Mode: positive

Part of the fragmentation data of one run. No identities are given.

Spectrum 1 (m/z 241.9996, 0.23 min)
{"productMz": [190.9891,200.9735,201.9744,202.9708,218.9837,219.9846,220.9809,241.9996], "intensity": [9.9,25.0,6.5,4.9,100.0,27.8,19.9,3.4]}

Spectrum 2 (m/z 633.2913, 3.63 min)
{"productMz": [166.0866,202.0844,299.1393,327.1348,327.1680,328.1714,329.1837,330.1870], "intensity": [5.7,14.1,4.0,4.5,100.0,21.2,86.9,5.0]}

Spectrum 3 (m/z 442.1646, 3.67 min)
{"productMz": [59.0496,171.0499,178.0779,180.0811,181.0844,190.0655,192.0811,193.0847,206.0844,207.0921,208.0955,209.0990,223.0867,235.0979,236.1017,258.1028,322.1340,339.1605,340.1640,362.1227,377.1339,378.1376,405.1403,406.1436], "intensity": [3.7,15.0,5.1,12.7,4.1,7.1,17.8,5.7,8.3,100.0,36.2,5.7,4.9,19.2,7.3,6.2,3.5,8.3,5.2,3.1,13.0,7.8,7.4,4.2]}

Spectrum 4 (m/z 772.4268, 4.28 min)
{"productMz": [124.0760,180.1022,181.1056,303.1703,304.1740,345.1809,357.1810,358.1862,482.2650], "intensity": [13.1,100.0,10.2,24.1,4.3,4.8,49.0,16.9,8.7]}

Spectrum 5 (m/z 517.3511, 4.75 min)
{"productMz": [59.0352,69.9944,77.0443,82.9547,85.1093,88.0394,101.9346,107.0855,118.9672,149.0090,152.0635,184.0742,231.0528,266.0307,431.2479,469.1929,517.3525], "intensity": [4.8,4.8,5.5,5.5,6.1,6.3,6.2,6.7,5.8,5.5,7.8,15.3,6.2,6.7,10.5,6.9,100.0]}

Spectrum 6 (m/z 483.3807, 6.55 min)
{"productMz": [89.0597,90.9767,91.8881,120.8702,123.0415,126.9367,133.0862,133.1021,138.9204,177.1115,241.0206,255.2320,264.1982,291.0893,321.2764,345.2374,400.9994,437.2642,440.8109,483.3808], "intensity": [22.9,10.8,15.2,5.9,7.7,6.5,14.0,7.4,6.0,7.3,6.4,6.5,6.9,7.7,8.7,7.5,6.2,8.9,6.6,100.0]}
